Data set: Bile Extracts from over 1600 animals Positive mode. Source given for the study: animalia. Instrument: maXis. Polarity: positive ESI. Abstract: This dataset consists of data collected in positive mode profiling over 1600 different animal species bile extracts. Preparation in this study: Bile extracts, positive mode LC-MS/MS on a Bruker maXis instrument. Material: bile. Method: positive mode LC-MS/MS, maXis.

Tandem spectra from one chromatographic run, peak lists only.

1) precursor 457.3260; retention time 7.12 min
137.1161:3 184.0598:4 213.1590:3 382.3319:3 414.3355:3 415.2729:6 440.3184:4 455.2985:4 455.3386:5 457.3282:100

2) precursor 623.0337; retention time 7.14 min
184.0713:30 393.9712:28 415.9742:17 455.9875:22 475.9933:26 477.9873:43 540.0070:93 541.0095:17 558.0087:28 623.0323:100

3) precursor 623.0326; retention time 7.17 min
184.0709:18 331.9505:19 393.9678:20 413.9755:17 455.9868:20 475.9985:20 477.9914:35 540.0056:100 558.0128:32 623.0338:100

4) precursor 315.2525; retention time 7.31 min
121.0967:9 124.9973:9 184.0680:100 185.0630:8 205.1942:10 222.2148:12 228.2298:10 236.1854:7 236.2353:47 237.2345:13

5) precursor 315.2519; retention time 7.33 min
124.9952:8 184.0699:100 185.0737:6 236.2338:48 237.2408:12

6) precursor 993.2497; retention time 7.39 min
184.0728:7 486.4272:6 487.4237:3 610.3337:4 610.4219:26 611.4171:9 669.4921:100 670.4977:53 671.5044:8 672.5034:5

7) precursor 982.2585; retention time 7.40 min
184.0699:100 198.0903:4 610.4251:12 611.4211:3 647.5067:19 648.5161:10 669.3605:5 669.4945:43 670.4958:19 671.5146:5

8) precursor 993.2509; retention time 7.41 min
184.0726:20 486.4175:7 610.4186:24 611.4235:15 647.4935:8 669.3753:10 669.4960:100 670.3495:5 670.4927:48 671.4998:9

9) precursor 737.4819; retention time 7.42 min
146.9787:24 184.0716:100 486.4270:51 487.4236:21 599.5081:13 610.4220:36 611.4223:24 669.4921:28 670.4975:14 735.4984:13

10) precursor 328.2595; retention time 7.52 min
124.9940:11 152.0591:6 153.0650:8 184.0690:100 185.0730:12 236.2331:22 251.0387:8 262.2469:18 263.2605:10 264.2639:14

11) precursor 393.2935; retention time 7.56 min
124.9953:18 147.1066:7 177.0714:5 184.0719:60 185.0810:10 264.2666:23 265.2737:10 327.2254:8 391.3011:5 393.2942:100

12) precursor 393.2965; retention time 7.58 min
107.0807:8 184.0695:100 185.0779:11 250.2524:6 261.1526:8 264.2195:8 264.2658:35 265.2639:7 331.2120:7 393.2978:32

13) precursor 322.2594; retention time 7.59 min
124.9731:3 124.9931:4 184.0301:9 184.0695:100 185.0754:5 236.2365:47 237.2329:12 242.2339:4 250.2547:6 264.2704:14

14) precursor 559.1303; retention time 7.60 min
223.0586:2 224.0629:1 225.0453:2 226.0389:1 227.0393:2 299.0622:1 300.0594:1 301.0566:2 357.0676:2 559.1291:100

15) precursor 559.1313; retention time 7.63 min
223.0605:2 225.0422:2 227.0403:2 299.0633:2 301.0515:2 305.0165:1 357.0656:2 504.2849:1 504.3119:1 559.1309:100

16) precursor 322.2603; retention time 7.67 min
124.9933:7 184.0699:100 185.0775:9 228.2295:3 236.2344:17 250.2517:25 251.2456:5 264.2701:14

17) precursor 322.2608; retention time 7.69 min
124.9953:7 184.0688:100 185.0704:5 222.2152:5 236.2351:17 237.2425:6 250.2091:4 250.2473:16 264.2635:11 265.2680:4

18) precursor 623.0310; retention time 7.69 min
184.0692:15 331.9466:14 393.9729:15 413.9764:19 415.9689:11 475.9932:22 477.9886:39 540.0070:100 558.0145:24 623.0260:77

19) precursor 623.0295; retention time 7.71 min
393.9727:26 413.9741:16 415.9653:11 455.9864:24 475.9958:19 477.9812:32 540.0065:95 541.0054:15 558.0215:22 623.0295:100

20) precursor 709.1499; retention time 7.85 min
184.0703:100 185.0749:7 526.4095:4 526.4541:17 527.4705:4 528.4539:7 650.3395:4 650.4413:4 707.1877:6 709.1484:68

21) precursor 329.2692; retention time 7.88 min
124.9975:4 184.0704:100 185.0723:7 236.2388:4 250.2441:5 264.2654:42 265.2690:14 327.0755:6

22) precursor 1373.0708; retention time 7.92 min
638.4543:6 639.4528:3 697.5240:100 698.5283:41 699.5370:10 1373.0717:41

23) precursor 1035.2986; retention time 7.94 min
514.4567:4 638.4483:21 639.4544:9 697.5248:100 698.5289:44 699.5329:11

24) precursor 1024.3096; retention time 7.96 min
184.0700:100 185.0740:7 638.4476:7 639.4532:4 675.5450:32 676.5499:15 697.4050:3 697.5250:45 698.5276:18 699.5231:4

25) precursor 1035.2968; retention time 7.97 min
514.4593:4 638.4526:24 639.4512:8 697.3479:3 697.5248:100 698.5278:45 699.5298:10

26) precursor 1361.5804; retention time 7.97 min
184.0705:100 675.5441:75 676.5452:26 677.5401:12 697.5294:51 698.5323:19 699.5352:6 1349.9991:5 1350.0825:14 1351.1134:9

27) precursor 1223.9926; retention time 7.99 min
423.3212:100 424.3236:29 425.3296:4 441.3310:33 442.3369:9 464.3467:9 465.3524:4 697.5262:5 823.6478:4

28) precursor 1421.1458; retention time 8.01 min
184.0707:100 185.0738:9 638.4502:6 675.5417:30 676.5434:13 697.5229:24 698.5233:13 746.6057:32 747.6083:13 1421.1426:14

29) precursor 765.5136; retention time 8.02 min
146.9779:79 184.0708:64 514.4577:62 515.4609:24 563.5350:34 585.5214:22 638.4490:64 639.4584:22 697.5264:30 709.5141:100

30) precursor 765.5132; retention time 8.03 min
146.9778:91 184.0706:68 514.4575:67 515.4599:22 563.5369:48 585.5221:24 638.4532:55 697.5265:39 709.5131:100 710.5156:29

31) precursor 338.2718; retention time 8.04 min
124.9946:6 184.0699:100 185.0724:6 236.2355:5 264.2656:52 265.2690:14

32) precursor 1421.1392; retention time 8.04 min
184.0708:100 185.0732:7 638.4482:6 675.5417:26 676.5491:12 697.5269:39 698.5330:15 746.6135:23 747.6045:11 1421.1301:12

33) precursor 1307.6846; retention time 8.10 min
638.4509:21 639.4523:7 697.5236:100 698.5283:41 699.5309:9

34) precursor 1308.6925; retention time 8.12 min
184.0708:4 514.4595:5 638.4510:24 639.4561:7 640.4492:3 697.3647:4 697.5256:100 698.5262:46 699.5184:8

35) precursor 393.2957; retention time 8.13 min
149.0193:75 150.0257:12 159.1102:6 184.0403:7 184.0709:42 191.0612:7 262.2366:6 264.2627:29 281.1671:18 393.2961:100

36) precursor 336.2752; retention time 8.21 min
124.9949:5 184.0703:100 264.2661:51 265.2704:10

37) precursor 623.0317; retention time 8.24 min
331.9521:19 393.9664:19 413.9766:19 415.9683:17 455.9811:11 475.9951:30 477.9865:27 540.0063:100 558.0172:29 623.0344:63

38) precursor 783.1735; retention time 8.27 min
184.0705:100 185.0730:4 783.1686:18

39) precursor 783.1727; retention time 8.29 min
146.9777:4 184.0700:100 185.0732:4 783.1658:22

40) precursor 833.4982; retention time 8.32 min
146.9771:11 184.0706:100 185.0703:8 514.4553:18 515.4613:11 638.4519:32 639.4547:12 650.5823:7 697.5164:18 698.5432:10

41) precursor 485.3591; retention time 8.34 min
120.0789:2 184.0683:14 195.1386:2 219.0545:4 264.2593:7 265.2709:4 441.3299:3 467.3409:2 485.3560:100

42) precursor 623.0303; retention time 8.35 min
351.9633:16 393.9709:22 413.9767:18 415.9684:22 455.9845:24 475.9954:31 477.9860:46 540.0025:100 558.0146:33 623.0344:94

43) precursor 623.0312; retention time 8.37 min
331.9517:11 393.9701:24 413.9654:11 415.9782:16 455.9856:19 475.9927:31 477.9916:36 540.0013:97 558.0125:29 623.0312:100

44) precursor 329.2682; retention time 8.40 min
124.9966:8 184.0389:15 184.0711:100 185.0792:7 236.2293:6 264.2136:6 264.2639:39 265.2591:16 266.2792:5 327.0792:6

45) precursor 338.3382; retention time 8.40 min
124.9949:11 184.0699:100 185.0732:5 236.2382:3 264.2191:4 264.2676:38 265.2702:11

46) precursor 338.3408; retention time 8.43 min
109.0971:3 124.9960:12 143.0092:4 184.0696:100 185.0693:5 236.2337:6 264.2670:38 265.2732:9

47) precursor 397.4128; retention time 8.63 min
158.1892:4 184.0729:9 186.2181:100 187.2231:11 214.2507:5 229.2252:4 397.4137:89

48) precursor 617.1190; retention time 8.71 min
200.9550:3 218.9176:2 226.0451:3 227.0378:2 252.8803:2 290.9240:2 309.3184:3 477.9937:2 539.9951:2 617.1194:100

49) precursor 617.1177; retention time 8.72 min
223.0588:2 225.0661:2 226.9565:2 236.2385:3 288.0139:2 301.0545:2 356.0678:2 540.0262:2 615.5095:2 617.1165:100

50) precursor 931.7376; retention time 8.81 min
146.9760:3 226.9510:5 305.9753:3 469.3637:5 485.3586:100 486.2774:4 486.3651:34 487.3606:6

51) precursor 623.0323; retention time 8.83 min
331.9497:18 393.9674:21 413.9715:19 415.9747:24 455.9888:19 475.9955:18 477.9866:30 540.0020:80 558.0037:32 623.0327:100

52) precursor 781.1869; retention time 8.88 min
184.0708:2 223.0627:1 299.0597:1 355.0655:1 356.0684:1 357.0665:1 359.0249:1 360.0288:1 361.0247:1 781.1870:100

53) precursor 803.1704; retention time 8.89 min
184.0702:90 285.0335:16 359.0530:53 360.0553:17 467.1027:77 468.0988:26 469.0979:19 541.1215:100 542.1191:49 543.1146:28

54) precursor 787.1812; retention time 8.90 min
184.0693:16 783.1873:70 784.1872:100 785.1864:73 787.1856:11

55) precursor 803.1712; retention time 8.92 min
146.9795:11 184.0708:100 226.9484:11 359.0552:18 360.0526:10 467.0934:22 468.1075:12 469.0976:10 541.1202:35 542.1316:17

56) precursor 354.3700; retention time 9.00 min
97.0873:5 110.0917:5 182.8822:5 184.1085:5 228.2260:7 354.3689:100

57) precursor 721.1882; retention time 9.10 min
184.0720:37 200.9499:9 216.9213:6 226.9496:18 237.0734:7 310.9049:10 310.9370:7 359.0402:7 497.2802:7 721.1935:100

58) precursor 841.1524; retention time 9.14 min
146.9780:6 216.9174:6 226.9523:32 228.9571:4 362.9199:5 430.9140:7 632.5837:4 839.1735:6 839.5944:5 841.1597:100

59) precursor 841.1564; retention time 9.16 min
146.9756:3 224.0541:3 226.9270:4 226.9575:6 304.0576:4 362.9137:3 710.5341:5 711.4929:4 839.1930:4 841.1584:100

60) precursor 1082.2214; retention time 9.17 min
259.1673:11 890.6147:7 1064.8408:7 1082.2161:100

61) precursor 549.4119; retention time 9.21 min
155.1360:51 158.9645:39 298.3441:41 299.3354:25 355.2834:100 377.2617:39 383.3115:44 405.2934:43 509.3707:32 547.4456:43

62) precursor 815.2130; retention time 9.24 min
167.0507:49 225.0377:29 239.0907:80 285.0060:26 299.0578:96 300.0587:22 355.0666:100 356.0684:35 357.0642:22 359.0244:42

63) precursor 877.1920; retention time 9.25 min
359.0532:33 360.0566:11 433.0722:32 467.1000:42 468.1012:13 469.1039:12 541.1195:100 542.1191:44 543.1202:32 615.1354:11

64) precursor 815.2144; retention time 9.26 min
167.0509:50 225.0406:30 239.0919:71 240.0931:20 285.0085:25 299.0586:100 300.0620:21 355.0679:99 356.0656:32 359.0259:38

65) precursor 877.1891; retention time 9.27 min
359.0492:24 433.0775:41 434.0688:15 467.0982:44 468.0987:17 469.0909:11 541.1198:100 542.1182:47 543.1202:28 615.1354:14

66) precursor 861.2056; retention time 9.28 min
857.2083:79 858.2054:100 859.2042:72 861.1976:16

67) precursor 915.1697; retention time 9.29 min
167.0494:9 216.9237:7 226.9495:17 336.9298:7 653.4640:8 855.1844:15 856.2012:16 857.2172:16 858.1854:7 915.1744:100

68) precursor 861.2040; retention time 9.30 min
226.9521:6 857.2061:82 858.0702:9 858.2051:100 859.0682:6 859.2068:71 861.2004:17

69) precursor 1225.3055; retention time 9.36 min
225.0371:10 299.0589:16 355.0645:26 356.0752:18 359.0251:17 371.1000:18 373.1074:15 430.0973:15 431.0786:11 1225.2896:100

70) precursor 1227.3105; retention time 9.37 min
355.0671:13 356.0622:10 357.0581:15 359.0243:12 371.0969:7 372.1110:8 373.0858:7 430.0783:8 448.1087:7 1225.3068:100

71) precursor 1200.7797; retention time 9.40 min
299.0454:2 355.0576:3 417.0592:1 1197.6744:2 1197.7754:4 1198.5247:1 1198.5829:1 1198.7590:3 1199.2133:1 1200.7872:100

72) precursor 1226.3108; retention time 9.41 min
239.0957:7 299.0547:10 355.0733:24 356.0749:12 357.0686:14 359.0280:7 373.0846:7 431.0731:8 447.1124:7 1226.3087:100

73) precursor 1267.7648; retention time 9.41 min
299.0571:12 355.0710:11 429.0755:10 445.1289:9 1199.7733:100 1200.6206:8 1200.7700:75 1201.7827:33 1202.7001:9 1202.8008:8

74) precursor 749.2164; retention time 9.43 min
184.0286:7 184.0711:75 185.0725:8 239.0972:6 285.0009:6 356.0692:8 357.0635:9 361.0141:8 431.0970:6 749.2148:100

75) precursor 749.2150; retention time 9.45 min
124.9983:6 184.0707:100 185.0714:7 216.9149:7 270.9764:8 301.0446:6 355.0695:12 356.0738:6 358.0736:6 749.2117:74

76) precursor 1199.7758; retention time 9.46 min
167.0513:5 226.9492:7 281.0421:5 299.0573:12 362.9208:7 503.1053:5 1197.6440:5 1197.7588:20 1197.7910:22 1199.7701:100

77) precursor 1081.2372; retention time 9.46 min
226.9464:14 252.8750:5 362.9254:5 373.1000:7 877.5858:4 1078.2522:5 1078.3165:4 1079.0668:10 1079.2322:85 1081.2426:100

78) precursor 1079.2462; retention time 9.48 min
223.0607:4 226.9432:11 355.0671:8 356.0736:5 371.1024:6 404.8972:9 429.0903:7 430.0713:5 430.9128:4 1079.2450:100

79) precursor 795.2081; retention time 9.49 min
184.0705:5 216.9293:5 225.0377:7 226.9452:10 237.0605:8 318.9066:6 356.0685:6 357.0718:8 360.9927:7 795.2099:100

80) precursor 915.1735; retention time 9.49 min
135.0040:11 200.9473:8 218.9149:6 226.9494:22 326.8690:5 630.3600:6 653.4541:5 912.7561:7 913.6469:5 915.1815:100

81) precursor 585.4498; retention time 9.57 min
124.1184:8 135.0002:9 158.9633:11 175.0273:7 184.8829:11 226.9490:17 243.9351:8 453.2636:7 529.3783:17 585.4442:100

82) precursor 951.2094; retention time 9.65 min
433.0733:35 434.0717:15 467.1004:38 468.0999:15 507.0911:13 541.1187:100 542.1198:49 543.1200:37 615.1398:20 616.1368:16

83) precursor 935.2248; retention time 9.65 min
930.2289:4 931.2225:72 932.2230:100 933.2246:65 935.2245:13

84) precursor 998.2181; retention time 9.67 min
433.0724:51 434.0798:22 467.1046:28 541.1188:100 542.1083:47 543.1166:49 929.2260:52 930.2183:53 931.2297:47 932.2243:21

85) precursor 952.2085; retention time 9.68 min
136.9950:11 433.0741:35 434.0737:18 467.0917:27 468.0988:20 541.1220:100 542.1223:34 543.1146:25 544.1124:15 615.1445:24

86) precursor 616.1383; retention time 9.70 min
239.0903:9 240.0939:14 287.0088:11 299.0619:8 301.0551:10 302.0599:7 356.0688:9 357.0632:20 358.0647:15 616.1353:100

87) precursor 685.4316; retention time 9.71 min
685.4321:100

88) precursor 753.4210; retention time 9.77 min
495.2605:3 685.2366:3 685.2793:4 685.4330:100 686.2552:3 686.3287:5 686.4384:50 687.4360:12

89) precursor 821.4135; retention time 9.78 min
685.2907:4 685.4332:100 686.4370:44 687.4331:10

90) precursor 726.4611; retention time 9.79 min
685.4343:100 686.4379:45 687.4413:11

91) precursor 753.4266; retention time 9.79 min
226.9480:3 495.2737:5 551.3170:3 607.3914:4 685.4349:100 686.4384:49 687.4387:10

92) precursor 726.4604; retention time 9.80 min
685.4355:100 686.4386:45 687.4412:10

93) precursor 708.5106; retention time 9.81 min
439.2062:27 495.2661:81 496.2692:31 551.3273:100 552.3323:39 607.3055:12 607.3922:86 608.3947:30 663.4589:58 664.4628:21

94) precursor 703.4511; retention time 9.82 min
158.9645:37 164.9527:5 200.9400:8 226.9480:100 227.9549:6 298.0270:6 362.9150:8 551.3270:7 663.4612:11

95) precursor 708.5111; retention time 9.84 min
200.9534:29 495.1973:15 495.2627:100 496.2715:34 551.3298:99 552.3312:39 607.3961:91 608.3783:23 663.4474:42 664.4540:20

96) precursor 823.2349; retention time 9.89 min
163.0983:7 216.9192:12 226.9505:17 299.0453:7 301.0665:6 685.4352:80 686.3311:7 686.4402:51 687.4424:13 823.2328:100

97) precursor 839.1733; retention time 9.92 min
158.9630:9 226.9501:100 294.9375:12 362.9240:24 430.8593:9 430.9117:15 685.4599:9 709.5129:8 768.5399:10 839.1778:67

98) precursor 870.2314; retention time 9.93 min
158.9692:9 226.9464:33 294.9412:10 357.0611:10 362.8987:11 362.9312:29 371.1026:12 430.9105:14 498.9030:10 870.2275:100

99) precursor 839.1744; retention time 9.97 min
158.9603:8 226.9135:8 226.9479:53 355.0697:5 359.0165:6 361.0247:6 362.9246:9 430.9035:9 563.5349:6 839.1784:100

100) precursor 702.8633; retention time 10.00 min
149.0113:3 158.9611:34 184.0641:3 226.9492:100 227.9220:3 228.9482:4 274.8917:3 294.9401:11 362.9029:5 362.9317:6
